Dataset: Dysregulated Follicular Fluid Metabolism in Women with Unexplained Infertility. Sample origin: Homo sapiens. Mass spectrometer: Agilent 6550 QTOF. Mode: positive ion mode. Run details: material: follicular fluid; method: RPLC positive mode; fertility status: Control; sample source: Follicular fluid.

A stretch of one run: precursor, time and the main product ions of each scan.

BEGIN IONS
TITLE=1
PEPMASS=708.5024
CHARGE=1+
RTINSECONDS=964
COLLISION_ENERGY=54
184.0704 100
439.1976 35
495.2566 28
124.9977 26
383.1362 21
185.0744 18
104.1034 10
551.3164 7
186.0738 6
125.9975 5
174.0889 5
105.1033 5
228.1565 5
603.5046 4
273.1759 4
429.2503 4
327.0781 4
251.0411 4
215.1183 4
109.0999 4
123.0360 3
434.1706 3
END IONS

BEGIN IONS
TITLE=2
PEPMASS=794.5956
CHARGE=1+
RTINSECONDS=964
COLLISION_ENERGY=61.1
184.0698 100
124.9968 32
185.0722 8
104.1027 4
146.9768 4
209.1122 4
275.1252 4
489.2296 3
130.1555 3
166.0595 3
END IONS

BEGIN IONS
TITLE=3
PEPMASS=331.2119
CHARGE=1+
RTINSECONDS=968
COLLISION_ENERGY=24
331.2118 100
316.1882 10
301.1642 9
315.1772 4
130.0844 4
253.1143 3
171.1013 3
302.1683 3
148.0800 3
256.9910 2
156.8868 2
275.1481 2
158.0941 2
270.1340 2
257.1251 2
240.2595 2
109.0608 2
125.0562 2
180.1432 2
238.8472 2
215.1029 2
170.0648 2
END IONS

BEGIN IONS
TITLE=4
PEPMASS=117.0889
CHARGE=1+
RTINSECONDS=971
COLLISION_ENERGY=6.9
117.0687 100
117.0990 75
END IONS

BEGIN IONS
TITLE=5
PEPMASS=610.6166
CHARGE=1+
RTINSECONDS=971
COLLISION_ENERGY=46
195.0620 100
282.2750 80
310.3053 68
174.0879 47
196.0637 13
175.0917 11
160.0712 9
309.3228 9
281.2912 9
397.2047 8
192.0958 6
365.1789 5
336.1548 5
236.1218 5
398.2079 5
131.0708 4
109.0623 4
448.1936 4
308.1157 4
299.3001 4
366.1829 3
162.0861 3
END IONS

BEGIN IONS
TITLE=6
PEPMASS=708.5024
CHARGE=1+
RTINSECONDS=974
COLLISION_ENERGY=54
184.0708 100
439.1957 70
495.2600 56
383.1340 37
327.0746 32
124.9955 16
180.9036 11
148.9296 11
185.0736 9
137.0941 9
403.1783 8
146.9760 8
551.3236 8
195.0589 7
196.0643 7
209.1150 7
397.2075 6
104.1039 6
440.2440 6
175.0920 6
126.0011 5
414.7137 5
END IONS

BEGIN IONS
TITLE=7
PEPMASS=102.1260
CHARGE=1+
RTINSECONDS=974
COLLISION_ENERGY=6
102.1259 100
END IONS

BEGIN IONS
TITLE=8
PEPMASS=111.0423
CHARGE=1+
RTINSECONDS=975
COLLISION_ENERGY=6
111.0421 100
111.0784 11
110.0586 3
END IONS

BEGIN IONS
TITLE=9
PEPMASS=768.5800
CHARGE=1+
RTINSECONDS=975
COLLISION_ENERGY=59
184.0705 100
124.9975 22
104.1056 9
166.0595 6
114.0889 5
129.0664 4
111.0411 3
228.8153 3
109.0640 3
330.8120 2
146.9764 2
371.1013 2
END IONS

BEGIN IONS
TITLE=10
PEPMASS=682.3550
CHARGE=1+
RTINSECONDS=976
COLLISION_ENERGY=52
164.1078 100
581.2377 97
337.0064 97
469.1071 97
202.1032 95
337.0750 89
336.9777 86
142.0833 86
257.1514 85
178.1095 74
449.1387 70
141.0665 65
310.8026 64
635.1890 63
525.5224 62
104.1021 58
146.9760 57
308.2945 56
664.4395 55
184.0659 54
221.0325 53
383.1268 53
END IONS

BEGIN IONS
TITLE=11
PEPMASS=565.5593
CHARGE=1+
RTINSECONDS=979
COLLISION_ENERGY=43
282.2744 100
310.3059 96
309.3205 8
281.2881 8
299.3009 6
311.3111 5
283.2771 5
282.2251 5
335.1264 3
327.3298 3
195.0888 2
END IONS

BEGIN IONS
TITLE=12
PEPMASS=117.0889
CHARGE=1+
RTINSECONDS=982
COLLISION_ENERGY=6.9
117.0685 100
END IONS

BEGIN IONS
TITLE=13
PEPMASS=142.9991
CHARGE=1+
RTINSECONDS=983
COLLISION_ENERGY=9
125.9622 100
111.0436 53
114.9616 40
116.1096 26
END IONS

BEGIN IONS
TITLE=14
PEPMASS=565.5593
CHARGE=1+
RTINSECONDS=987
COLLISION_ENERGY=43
282.2744 100
310.3060 76
281.2911 10
309.3194 6
311.3159 4
283.2778 3
112.0726 3
303.9156 3
119.0468 2
224.0614 2
END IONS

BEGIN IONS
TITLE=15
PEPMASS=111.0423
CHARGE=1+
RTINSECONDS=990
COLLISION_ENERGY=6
111.0416 100
111.0788 14
110.0563 7
110.0353 2
END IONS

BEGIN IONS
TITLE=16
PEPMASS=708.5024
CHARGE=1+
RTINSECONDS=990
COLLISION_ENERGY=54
184.0701 100
439.1987 62
495.2570 58
124.9981 32
185.0745 19
383.1341 15
327.0720 10
109.0997 9
174.0889 8
167.0631 7
480.1188 7
251.0461 7
111.0400 7
202.1019 7
460.2852 7
239.1111 6
104.1022 6
551.3142 6
415.2196 6
474.3102 6
284.8739 5
135.1127 5
END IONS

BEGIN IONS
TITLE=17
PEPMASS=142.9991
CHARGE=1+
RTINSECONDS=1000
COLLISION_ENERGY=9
111.0430 100
125.0555 37
END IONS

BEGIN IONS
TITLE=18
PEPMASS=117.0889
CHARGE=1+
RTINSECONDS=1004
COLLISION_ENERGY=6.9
116.0608 100
END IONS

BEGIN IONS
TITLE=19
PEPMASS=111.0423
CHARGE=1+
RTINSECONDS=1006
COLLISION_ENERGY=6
111.0420 100
111.0768 3
END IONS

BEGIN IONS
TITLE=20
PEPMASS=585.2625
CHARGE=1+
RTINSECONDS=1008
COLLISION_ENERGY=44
299.1338 100
297.1178 16
271.1396 12
104.1047 12
273.9636 10
227.1113 8
300.1381 8
282.2724 8
272.9578 7
211.0868 7
166.0586 6
102.0883 6
202.1029 6
225.0952 6
257.1239 6
212.1241 5
226.1048 5
255.1413 5
284.1099 5
239.1153 5
271.1067 4
214.8922 4
END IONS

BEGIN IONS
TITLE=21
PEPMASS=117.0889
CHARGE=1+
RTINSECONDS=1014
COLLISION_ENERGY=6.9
117.0686 100
115.9595 83
END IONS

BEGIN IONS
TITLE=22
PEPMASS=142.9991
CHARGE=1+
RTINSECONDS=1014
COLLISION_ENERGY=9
125.0685 100
115.0519 91
127.0510 70
128.0701 56
103.9529 54
END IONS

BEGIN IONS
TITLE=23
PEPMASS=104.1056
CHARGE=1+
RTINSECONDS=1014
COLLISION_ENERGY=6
104.1054 100
104.0559 10
END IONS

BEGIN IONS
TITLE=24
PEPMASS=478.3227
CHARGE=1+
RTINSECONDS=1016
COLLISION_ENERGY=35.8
163.0129 100
102.0893 39
124.9982 37
107.0832 23
166.0596 19
181.0221 18
164.9273 16
184.0722 14
194.8603 14
215.1391 13
250.8409 13
322.8295 12
283.8198 12
183.0704 11
270.1910 10
258.9023 10
259.1708 10
200.0177 10
218.8531 9
145.0484 8
431.0778 8
159.0400 8
END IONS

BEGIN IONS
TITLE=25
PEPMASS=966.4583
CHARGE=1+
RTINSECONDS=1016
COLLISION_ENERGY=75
184.0696 100
104.1049 40
163.0127 37
272.9520 26
308.9360 16
124.9965 14
502.3107 14
584.8903 13
705.7465 13
102.0901 11
148.1154 9
934.8788 9
332.7974 9
341.2982 9
410.8307 8
142.9466 7
306.9380 7
600.0275 7
650.0646 7
337.2653 6
273.9651 6
739.0593 6
END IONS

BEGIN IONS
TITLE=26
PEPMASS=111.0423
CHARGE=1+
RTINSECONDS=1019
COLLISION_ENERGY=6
111.0421 100
111.0781 5
END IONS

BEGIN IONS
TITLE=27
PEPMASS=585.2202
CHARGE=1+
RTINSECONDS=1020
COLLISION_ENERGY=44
273.9654 100
104.1044 29
272.9585 26
214.8912 22
166.0589 21
299.1325 16
184.0702 12
221.9344 8
256.9040 8
298.1211 7
271.9727 6
145.0486 6
211.1080 5
171.9724 5
213.8849 5
209.0984 5
190.9088 4
285.1152 4
115.9559 4
196.9229 4
251.9454 4
345.2039 4
END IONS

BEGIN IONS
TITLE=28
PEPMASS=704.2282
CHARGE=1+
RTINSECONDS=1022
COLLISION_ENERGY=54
184.0707 100
104.1051 61
273.9641 8
185.0710 7
272.9552 6
124.9980 5
479.3210 4
313.2644 4
478.3219 3
287.9167 3
106.1067 3
163.0128 3
166.0595 3
290.9655 2
173.1492 2
308.9360 2
419.2500 2
146.9768 2
END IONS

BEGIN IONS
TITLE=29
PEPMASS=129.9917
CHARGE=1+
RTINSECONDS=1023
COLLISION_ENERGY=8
111.0407 100
110.9688 64
129.9899 63
112.9639 45
END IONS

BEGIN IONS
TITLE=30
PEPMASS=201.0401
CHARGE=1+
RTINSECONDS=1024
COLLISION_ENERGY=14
142.9992 100
143.9943 52
114.9824 39
111.9589 19
102.0899 15
155.0814 13
146.0560 12
108.0402 9
142.1531 9
115.9857 8
185.0148 7
168.8629 7
115.0503 6
128.9612 5
124.9675 4
171.0869 4
158.9697 4
129.0688 4
142.0485 3
174.0613 3
143.0298 3
159.9769 3
END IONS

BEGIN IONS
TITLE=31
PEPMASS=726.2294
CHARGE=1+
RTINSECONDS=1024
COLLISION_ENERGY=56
184.0703 100
104.1052 94
272.9574 27
308.9347 21
511.5886 20
166.0573 16
273.9652 13
218.9660 12
256.8944 11
367.1608 11
490.1247 11
430.8316 10
305.1067 9
146.9785 9
416.7611 8
271.9685 8
105.1066 8
203.1075 8
446.6979 7
109.0998 7
275.9574 6
313.2634 6
END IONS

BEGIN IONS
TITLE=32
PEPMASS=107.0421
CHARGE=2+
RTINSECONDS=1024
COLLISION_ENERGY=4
111.0429 100
212.2921 41
110.0666 23
108.6712 9
END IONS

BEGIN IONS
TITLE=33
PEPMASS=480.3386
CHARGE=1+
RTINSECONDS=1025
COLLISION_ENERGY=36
124.9962 100
104.1047 71
166.0598 57
184.0700 30
294.0701 21
163.0130 21
181.0232 15
210.1240 14
137.0543 14
123.1138 12
106.9858 11
124.1227 11
110.1037 10
283.2599 10
478.3138 10
162.9436 10
344.9005 9
203.0835 9
302.1856 9
254.8221 8
480.3326 6
131.0466 6
END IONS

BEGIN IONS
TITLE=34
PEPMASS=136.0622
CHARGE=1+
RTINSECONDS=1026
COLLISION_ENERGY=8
136.0588 100
119.0327 20
106.0120 6
118.9215 6
117.9855 5
116.9901 3
106.0477 3
107.0718 2
END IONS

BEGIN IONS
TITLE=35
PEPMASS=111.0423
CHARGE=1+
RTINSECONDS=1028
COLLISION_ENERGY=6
111.0421 100
111.0774 8
110.0513 1
END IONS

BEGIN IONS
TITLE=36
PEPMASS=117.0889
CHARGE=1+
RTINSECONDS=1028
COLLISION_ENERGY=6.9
116.0586 100
116.0908 80
116.1018 79
117.0717 58
END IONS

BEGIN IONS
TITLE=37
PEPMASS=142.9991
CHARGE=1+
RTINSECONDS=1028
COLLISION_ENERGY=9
126.0764 100
124.9363 83
127.0235 81
124.9724 68
105.0673 45
END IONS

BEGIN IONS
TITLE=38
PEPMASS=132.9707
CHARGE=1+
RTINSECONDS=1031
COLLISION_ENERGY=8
107.0477 100
115.0052 87
115.9528 58
105.0680 40
117.0457 16
114.9454 16
108.0511 12
END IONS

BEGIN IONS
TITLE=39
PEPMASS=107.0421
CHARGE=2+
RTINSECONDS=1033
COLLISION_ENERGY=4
111.0410 100
109.0814 83
110.0576 17
END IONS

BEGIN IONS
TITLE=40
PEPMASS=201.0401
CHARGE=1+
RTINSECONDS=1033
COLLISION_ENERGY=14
142.9985 100
114.9809 88
115.9806 20
127.0207 20
119.0828 19
143.9938 19
154.9776 13
102.0900 10
102.9936 10
140.9631 10
100.9254 9
154.0642 9
174.0934 9
108.0402 9
183.9478 9
158.0671 8
158.9697 8
129.0332 8
145.9645 8
160.0695 8
109.0962 7
142.0321 7
END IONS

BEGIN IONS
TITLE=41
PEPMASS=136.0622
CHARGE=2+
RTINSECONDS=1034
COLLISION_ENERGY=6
136.0589 100
119.0304 17
107.0437 10
117.9891 4
109.0997 4
138.1308 3
101.0161 3
116.9495 2
138.0222 2
138.0515 2
118.0578 1
END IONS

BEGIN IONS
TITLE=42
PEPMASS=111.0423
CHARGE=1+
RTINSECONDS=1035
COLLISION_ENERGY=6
111.0424 100
111.0781 7
110.0557 3
END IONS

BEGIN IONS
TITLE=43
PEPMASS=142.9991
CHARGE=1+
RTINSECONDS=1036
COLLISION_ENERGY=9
129.0767 100
111.0400 49
103.0367 45
END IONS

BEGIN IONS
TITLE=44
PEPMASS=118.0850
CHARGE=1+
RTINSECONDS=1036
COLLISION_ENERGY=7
118.0845 100
101.0163 3
END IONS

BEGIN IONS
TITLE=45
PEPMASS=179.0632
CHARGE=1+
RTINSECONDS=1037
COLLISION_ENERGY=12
121.0215 100
103.0116 9
179.0644 5
162.0485 5
123.0168 4
122.0206 3
104.0064 3
119.9769 2
102.0149 2
101.0164 2
END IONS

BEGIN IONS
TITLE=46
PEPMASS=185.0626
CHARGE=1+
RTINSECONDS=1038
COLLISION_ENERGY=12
127.0214 100
128.0201 16
143.9938 5
129.0204 5
128.1024 5
127.9751 4
101.9597 4
113.9581 4
128.9615 4
105.0074 4
140.9964 3
114.9807 3
143.0386 3
170.1052 3
143.0006 3
143.0549 3
122.0260 3
100.0311 3
165.9789 2
157.9702 2
185.0621 2
END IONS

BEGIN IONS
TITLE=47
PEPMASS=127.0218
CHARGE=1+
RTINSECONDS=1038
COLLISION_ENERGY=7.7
127.0195 100
109.0380 22
111.0402 18
110.9739 15
100.9307 14
109.0631 5
END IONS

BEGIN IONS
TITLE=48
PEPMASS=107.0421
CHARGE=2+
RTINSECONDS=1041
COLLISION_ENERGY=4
109.0253 100
109.0744 20
110.0623 20
END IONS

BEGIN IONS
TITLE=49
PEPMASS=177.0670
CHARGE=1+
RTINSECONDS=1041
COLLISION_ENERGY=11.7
119.0260 100
101.0158 43
121.0220 38
102.0111 5
117.9897 3
103.0102 3
160.0496 3
114.9827 2
END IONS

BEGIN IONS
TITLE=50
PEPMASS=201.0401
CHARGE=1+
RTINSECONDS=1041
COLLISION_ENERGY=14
142.9987 100
114.9679 26
181.9804 20
143.9936 18
161.0336 18
114.9807 17
143.0394 15
182.9868 14
111.9807 14
122.9747 14
116.9783 14
104.0082 13
115.9783 13
141.9816 13
158.9697 11
104.9999 9
127.0238 9
140.9962 9
161.0538 9
108.0435 9
164.9860 8
124.9630 8
END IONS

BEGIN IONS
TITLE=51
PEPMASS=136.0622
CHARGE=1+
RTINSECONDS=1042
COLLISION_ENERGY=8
136.0583 100
119.0255 57
111.0423 14
121.0203 13
121.0349 9
119.0598 8
109.0243 7
119.9802 7
118.9905 4
101.0161 4
117.0009 3
END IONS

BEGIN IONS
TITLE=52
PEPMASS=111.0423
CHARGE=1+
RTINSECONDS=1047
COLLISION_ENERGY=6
111.0421 100
111.0769 5
110.0513 1
110.9837 1
END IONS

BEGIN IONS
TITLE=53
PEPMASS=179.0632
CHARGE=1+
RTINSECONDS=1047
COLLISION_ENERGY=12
121.0214 100
162.0469 15
103.0119 11
104.0064 7
102.0107 4
119.9766 4
161.0523 4
122.0258 3
119.0282 2
122.0166 2
END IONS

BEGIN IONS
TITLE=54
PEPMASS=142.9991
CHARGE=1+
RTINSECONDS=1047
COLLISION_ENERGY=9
103.9544 100
127.0235 95
104.0079 93
END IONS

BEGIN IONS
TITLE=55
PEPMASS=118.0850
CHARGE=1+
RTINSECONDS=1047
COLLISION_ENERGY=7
118.0846 100
101.0148 2
END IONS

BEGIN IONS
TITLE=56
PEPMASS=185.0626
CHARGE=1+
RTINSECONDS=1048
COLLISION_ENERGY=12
127.0214 100
128.0214 21
114.9684 10
107.0404 9
114.9796 8
158.0892 4
143.9782 4
142.9971 3
144.0293 3
128.9629 3
128.9956 3
156.9694 3
145.0402 3
143.9935 2
102.9469 2
141.0665 2
129.9893 2
118.9677 2
143.0466 2
END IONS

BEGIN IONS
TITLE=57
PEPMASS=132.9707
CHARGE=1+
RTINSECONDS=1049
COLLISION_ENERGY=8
103.0292 100
114.9641 75
118.9069 51
113.9712 28
END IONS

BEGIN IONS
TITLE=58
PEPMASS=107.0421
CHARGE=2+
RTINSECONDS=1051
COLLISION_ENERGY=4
109.0745 100
END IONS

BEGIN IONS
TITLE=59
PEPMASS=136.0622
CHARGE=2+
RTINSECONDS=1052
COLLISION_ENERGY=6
136.0590 100
119.0263 91
107.0472 16
116.9930 9
139.0478 8
118.0200 7
101.0243 7
108.0412 4
107.5413 3
117.0459 2
END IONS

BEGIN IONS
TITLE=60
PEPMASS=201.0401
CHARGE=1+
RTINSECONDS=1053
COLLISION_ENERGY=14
142.9990 100
114.9812 73
101.0235 39
143.9946 39
143.0357 31
102.0889 29
158.9716 28
145.0218 23
115.9778 23
182.0938 20
162.0471 20
122.9734 19
140.9819 19
182.9839 18
103.0322 18
126.9489 18
142.0467 17
103.0919 14
127.0223 14
141.0500 13
100.9303 13
103.9920 12
END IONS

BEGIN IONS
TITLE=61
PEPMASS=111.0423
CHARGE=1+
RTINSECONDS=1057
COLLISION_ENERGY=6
111.0416 100
111.0781 9
END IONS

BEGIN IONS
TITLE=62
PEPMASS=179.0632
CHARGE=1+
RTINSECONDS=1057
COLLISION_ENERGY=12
121.0218 100
103.0120 12
104.0061 10
162.0456 7
123.0187 6
160.0517 5
179.0621 5
122.0254 4
101.0156 2
129.0096 2
120.9334 2
105.0323 2
144.0396 2
161.0507 2
102.0096 2
END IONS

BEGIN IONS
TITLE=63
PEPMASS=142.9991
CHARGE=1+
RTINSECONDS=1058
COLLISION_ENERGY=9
127.0245 100
111.0402 67
118.0616 47
125.1036 37
100.9545 10
END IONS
